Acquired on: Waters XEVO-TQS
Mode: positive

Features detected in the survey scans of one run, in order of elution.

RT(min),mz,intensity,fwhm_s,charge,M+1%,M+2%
6.44,146.174,8.4e6,20,-,-,-
6.44,301.141,8.4e6,33,-,-,-
6.47,59.523,2.1e7,18,-,-,-
6.47,56.001,1.8e7,16,-,-,-
6.47,61.381,1.7e7,10,-,-,-
6.47,55.873,1.7e7,12,-,-,-
6.47,55.937,1.7e7,12,-,-,-
6.47,119.404,1.6e7,14,-,-,-
6.47,128.434,1.4e7,45,-,-,-
6.47,87.511,1.2e7,12,-,-,-
6.47,279.690,1.2e7,22,-,-,-
6.47,112.104,1.1e7,104,-,-,-
6.47,74.318,1.1e7,10,-,-,-
6.47,160.198,1.1e7,169,-,-,-
6.47,162.312,1.1e7,18,-,-,-
6.47,72.076,1.1e7,31,-,-,-
6.47,126.385,1.1e7,14,-,-,-
6.47,127.025,1.0e7,35,-,-,-
6.47,137.336,1.0e7,14,-,-,-
6.47,157.637,1.0e7,16,-,-,-
6.47,111.976,1.0e7,59,-,-,-
6.47,59.395,9.9e6,10,-,-,-
6.47,158.918,9.7e6,29,-,-,-
6.47,125.745,9.5e6,39,-,-,-
6.47,143.932,9.4e6,29,-,-,-
6.47,158.982,9.3e6,33,-,-,-
6.47,109.222,9.3e6,29,-,-,-
6.47,159.750,8.7e6,22,-,-,-
6.47,161.992,8.2e6,18,-,-,-
6.47,103.074,7.8e6,14,-,-,-
6.51,144.060,1.1e7,65,-,-,-
6.51,126.897,1.0e7,39,-,-,-
6.58,196.893,8.2e6,10,-,-,-
6.58,283.084,7.4e6,10,-,-,-
6.58,174.159,6.0e6,8,-,-,-
6.61,278.538,9.4e6,8,-,-,-
6.61,282.892,7.5e6,10,-,-,-
6.61,218.921,7.0e6,8,-,-,-
6.68,219.305,7.0e6,10,-,-,-
6.75,83.284,1.2e7,8,-,-,-
6.75,146.046,9.8e6,47,-,-,-
6.78,97.374,2.0e7,16,-,-,-
6.78,56.193,1.6e7,10,-,-,-
6.78,138.553,1.5e7,12,-,-,-
6.78,56.257,1.4e7,12,-,-,-
6.78,83.348,1.3e7,14,-,-,-
6.78,97.438,1.3e7,10,-,-,-
6.78,59.139,1.2e7,8,-,-,-
6.78,59.075,1.2e7,10,-,-,-
6.78,102.113,1.2e7,84,-,-,-
6.78,55.616,1.2e7,10,-,-,-
6.78,119.340,1.1e7,10,-,-,-
6.78,117.931,1.1e7,27,-,-,-
6.78,88.087,1.1e7,31,-,-,-
6.78,116.266,1.1e7,10,-,-,-
6.78,100.256,1.1e7,92,-,-,-
6.78,116.458,9.9e6,12,-,-,-
6.78,142.780,9.4e6,22,-,-,-
6.78,101.985,9.3e6,49,-,-,-
6.78,59.203,9.2e6,8,-,-,-
6.78,142.075,8.8e6,65,-,-,-
6.78,192.346,8.7e6,31,-,-,-
6.78,160.455,8.7e6,12,-,-,-
6.78,140.858,8.2e6,29,-,-,-
6.81,55.745,1.8e7,14,-,-,-
6.81,56.129,1.8e7,18,-,-,-
6.81,56.001,1.7e7,12,-,-,-
6.81,55.937,1.5e7,12,-,-,-
6.81,59.459,1.3e7,10,-,-,-
6.81,145.597,1.1e7,12,-,-,-
6.81,147.390,1.1e7,29,-,-,-
6.81,120.621,1.1e7,104,-,-,-
6.81,159.878,1.1e7,84,-,-,-
6.81,171.341,1.0e7,45,-,-,-
6.81,59.395,1.0e7,8,-,-,-
6.81,99.359,1.0e7,33,-,-,-
6.81,143.228,9.8e6,31,-,-,-
6.81,102.241,9.3e6,20,-,-,-
6.81,157.637,9.2e6,14,-,-,-
6.81,99.807,9.2e6,29,-,-,-
6.81,125.873,9.1e6,82,-,-,-
6.81,144.509,9.0e6,8,-,-,-
6.81,142.139,8.9e6,29,-,-,-
6.81,144.445,8.8e6,10,-,-,-
6.81,197.021,8.6e6,33,-,-,-
6.81,100.320,8.3e6,22,-,-,-
6.81,218.793,7.7e6,29,-,-,-
6.85,60.420,2.0e7,12,-,-,-
6.85,60.484,1.8e7,14,-,-,-
6.85,55.873,1.7e7,14,-,-,-
6.85,279.690,1.3e7,20,-,-,-
6.85,111.527,1.2e7,10,-,-,-
6.85,59.331,1.2e7,8,-,-,-
6.85,146.814,1.1e7,124,-,-,-
6.85,139.257,1.1e7,57,-,-,-
6.85,160.391,1.0e7,10,-,-,-
6.85,145.982,1.0e7,80,-,-,-
6.85,191.770,9.7e6,33,-,-,-
6.85,95.516,9.6e6,31,-,-,-
6.85,84.821,9.6e6,29,-,-,-
6.85,170.829,9.5e6,20,-,-,-
6.85,133.430,9.5e6,8,-,-,-
6.85,111.911,9.5e6,61,-,-,-
6.85,149.120,9.3e6,51,-,-,-
6.85,95.260,9.1e6,16,-,-,-
6.85,98.398,8.9e6,14,-,-,-
6.85,108.966,8.2e6,20,-,-,-
6.85,109.158,8.0e6,22,-,-,-
6.88,144.124,1.1e7,33,-,-,-
6.88,127.089,1.0e7,10,-,-,-
6.88,147.326,9.9e6,18,-,-,-
6.88,108.901,8.7e6,24,-,-,-
6.88,117.803,8.7e6,31,-,-,-
6.88,98.655,8.6e6,63,-,-,-
6.95,219.113,9.9e6,33,-,-,-
7.02,301.141,7.0e6,10,-,-,-
7.05,283.212,8.1e6,10,-,-,-
7.12,155.908,1.3e7,128,-,-,-
7.12,114.921,1.2e7,41,-,-,-
7.12,176.721,1.2e7,153,-,-,-
7.12,162.120,9.7e6,51,-,-,-
7.15,55.937,1.8e7,18,-,-,-
7.15,60.484,1.7e7,14,-,-,-
7.15,55.873,1.6e7,18,-,-,-
7.15,87.511,1.6e7,12,-,-,-
7.15,59.459,1.5e7,10,-,-,-
7.15,56.193,1.4e7,12,-,-,-
7.15,55.745,1.3e7,10,-,-,-
7.15,98.398,1.3e7,8,-,-,-
7.15,55.616,1.3e7,8,-,-,-
7.15,111.527,1.3e7,8,-,-,-
7.15,97.438,1.2e7,10,-,-,-
7.15,131.380,1.1e7,39,-,-,-
7.15,142.972,1.1e7,147,-,-,-
7.15,130.420,1.1e7,59,-,-,-
7.15,113.448,1.1e7,8,-,-,-
7.15,128.498,1.1e7,10,-,-,-
7.15,85.269,1.1e7,27,-,-,-
7.15,112.168,1.0e7,55,-,-,-
7.15,86.486,1.0e7,12,-,-,-
7.15,144.252,1.0e7,18,-,-,-
7.15,141.307,9.3e6,47,-,-,-
7.19,56.065,1.7e7,12,-,-,-
7.19,56.257,1.5e7,10,-,-,-
7.19,73.998,1.4e7,20,-,-,-
7.19,55.681,1.3e7,10,-,-,-
7.19,141.178,1.1e7,161,-,-,-
7.19,121.326,1.1e7,14,-,-,-
7.19,125.937,1.1e7,33,-,-,-
7.19,117.611,1.0e7,35,-,-,-
7.19,124.976,1.0e7,41,-,-,-
7.19,133.430,1.0e7,8,-,-,-
7.19,59.139,1.0e7,8,-,-,-
7.19,70.091,1.0e7,10,-,-,-
7.19,71.948,1.0e7,14,-,-,-
7.19,83.284,1.0e7,12,-,-,-
7.19,156.292,1.0e7,29,-,-,-
7.19,143.292,1.0e7,24,-,-,-
7.19,144.316,9.8e6,14,-,-,-
7.19,142.844,9.8e6,29,-,-,-
7.19,170.893,9.7e6,96,-,-,-
7.19,128.819,9.6e6,51,-,-,-
7.19,140.346,9.5e6,20,-,-,-
7.19,131.444,9.5e6,14,-,-,-
7.19,59.331,9.5e6,8,-,-,-
7.19,73.741,9.4e6,16,-,-,-
7.19,118.316,9.3e6,20,-,-,-
7.19,115.306,8.6e6,16,-,-,-
7.19,141.947,8.3e6,27,-,-,-
7.19,129.651,8.0e6,31,-,-,-
7.22,117.547,2.2e7,14,-,-,-
7.22,138.489,2.2e7,16,-,-,-
7.22,61.381,1.8e7,12,-,-,-
7.22,56.129,1.7e7,12,-,-,-
7.22,55.809,1.5e7,12,-,-,-
7.22,119.404,1.4e7,20,-,-,-
7.22,121.390,1.2e7,8,-,-,-
7.22,161.607,1.2e7,10,-,-,-
7.22,143.100,1.2e7,84,-,-,-
7.22,85.141,1.1e7,14,-,-,-
7.22,116.394,1.1e7,8,-,-,-
7.22,139.770,1.1e7,67,-,-,-
7.22,171.149,1.0e7,86,-,-,-
7.22,72.012,1.0e7,20,-,-,-
7.22,126.961,9.9e6,49,-,-,-
7.22,146.238,9.8e6,55,-,-,-
7.22,148.991,9.6e6,27,-,-,-
7.22,127.089,9.6e6,20,-,-,-
7.22,219.049,9.4e6,55,-,-,-
7.22,72.140,9.3e6,16,-,-,-
7.22,171.277,9.2e6,69,-,-,-
7.22,144.509,9.1e6,10,-,-,-
7.22,142.331,9.1e6,14,-,-,-
7.22,114.857,8.8e6,20,-,-,-
7.22,146.174,8.7e6,41,-,-,-
7.22,129.395,8.4e6,12,-,-,-
7.26,179.538,1.1e7,18,-,-,-
7.26,116.074,1.1e7,16,-,-,-
7.26,159.302,9.6e6,24,-,-,-
7.26,142.139,9.4e6,16,-,-,-
